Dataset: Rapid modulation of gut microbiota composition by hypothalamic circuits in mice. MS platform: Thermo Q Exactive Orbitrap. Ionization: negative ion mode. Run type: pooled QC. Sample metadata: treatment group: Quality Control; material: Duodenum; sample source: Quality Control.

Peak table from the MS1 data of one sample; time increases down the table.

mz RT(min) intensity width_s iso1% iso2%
193.855 24.02 2.4e4 38 - -
245.904 24.07 3.6e4 45 - -
147.031 24.07 3.1e4 29 - -
258.937 24.07 2.8e4 32 - -
102.021 24.12 7.3e4 42 - -
182.901 24.12 4.2e4 55 - -
201.125 24.12 2.2e4 39 - -
210.932 24.18 3.6e4 13 - -
91.028 24.23 4.3e5 32 - -
90.993 24.23 1.0e5 13 - -
170.885 24.23 3.3e4 32 - -
159.973 24.28 1.1e5 308 - -
142.997 24.28 4.9e4 173 - -
244.897 24.28 3.6e4 61 - -
68.996 24.34 4.2e5 26 - -
92.975 24.34 3.0e5 688 - -
244.985 24.34 3.9e4 90 - -
423.275 24.34 3.4e4 55 - -
90.980 24.45 3.8e5 35 - -
131.073 24.45 8.6e4 177 - -
82.947 24.45 5.4e4 74 - -
155.047 24.50 5.0e4 164 - -
286.951 24.50 4.2e4 64 - -
91.012 24.55 1.5e5 51 - -
91.991 24.55 6.9e4 35 - -
88.005 24.61 5.7e4 164 - -
403.307 24.61 4.6e4 55 - -
171.987 24.61 3.6e4 48 - -
68.996 24.66 4.5e5 19 - -
91.027 24.72 4.3e5 29 - -
158.980 24.72 6.0e4 84 - -
343.894 24.72 5.0e4 26 - -
153.901 24.72 3.5e4 26 - -
453.285 24.72 3.5e4 26 - -
208.974 24.72 3.4e4 71 - -
187.098 24.72 3.1e4 77 - -
125.037 24.72 3.0e4 35 - -
159.067 24.72 2.9e4 26 - -
199.850 24.77 6.8e4 71 - -
154.997 24.77 5.8e4 164 - -
164.958 24.77 5.2e4 96 - -
264.934 24.77 3.9e4 90 - -
183.849 24.77 3.5e4 26 - -
91.038 24.77 3.2e4 23 - -
143.036 24.77 3.1e4 71 - -
160.041 24.77 2.3e4 29 - -
90.981 24.82 3.9e5 42 - -
138.861 24.82 3.8e4 42 - -
182.901 24.82 2.9e4 32 - -
91.029 24.87 2.1e5 22 - -
213.911 24.87 6.4e4 106 - -
375.276 24.87 5.1e4 228 - -
130.993 24.87 4.6e4 87 - -
313.931 24.87 3.2e4 16 - -
91.015 24.93 1.7e5 29 - -
90.987 24.93 8.6e4 58 - -
225.000 24.93 4.7e4 145 - -
159.987 24.98 4.4e4 106 - -
98.026 25.03 6.1e4 116 - -
242.899 25.03 4.9e4 48 - -
162.895 25.09 3.3e4 90 - -
138.032 25.09 3.0e4 48 - -
158.083 25.09 2.6e4 26 - -
142.052 25.14 6.2e4 42 - -
292.896 25.14 5.3e4 51 - -
139.005 25.14 4.4e4 68 - -
275.906 25.20 1.1e5 103 - -
282.941 25.20 3.6e4 22 - -
195.856 25.25 1.0e5 125 - -
163.041 25.25 3.1e4 19 - -
68.996 25.30 4.9e5 52 - -
91.027 25.30 4.4e5 35 - -
170.834 25.30 1.8e5 135 - -
129.032 25.30 4.4e4 42 - -
210.868 25.30 3.8e4 35 - -
145.863 25.30 3.7e4 61 - -
453.285 25.30 3.0e4 26 - -
172.831 25.36 9.4e4 135 - -
195.906 25.36 6.2e4 55 - -
236.954 25.36 5.3e4 87 - -
238.858 25.36 5.1e4 45 - -
153.032 25.36 4.2e4 74 - -
197.809 25.36 4.0e4 52 - -
180.974 25.41 2.1e5 231 - -
239.904 25.41 1.0e5 138 - -
213.917 25.41 7.3e4 112 - -
146.973 25.41 6.2e4 64 - -
135.922 25.41 6.0e4 39 - -
159.067 25.41 2.8e4 26 - -
197.853 25.46 1.2e5 109 - -
90.982 25.52 4.1e5 32 - -
90.989 25.52 8.1e4 26 - -
189.871 25.52 3.7e4 45 - -
158.992 25.52 3.3e4 23 - -
157.972 25.52 2.5e4 32 - -
182.997 25.57 1.3e5 96 - -
174.830 25.57 5.6e4 116 - -
225.927 25.63 8.2e4 138 - -
140.037 25.63 3.9e4 32 - -
299.931 25.63 3.9e4 29 - -
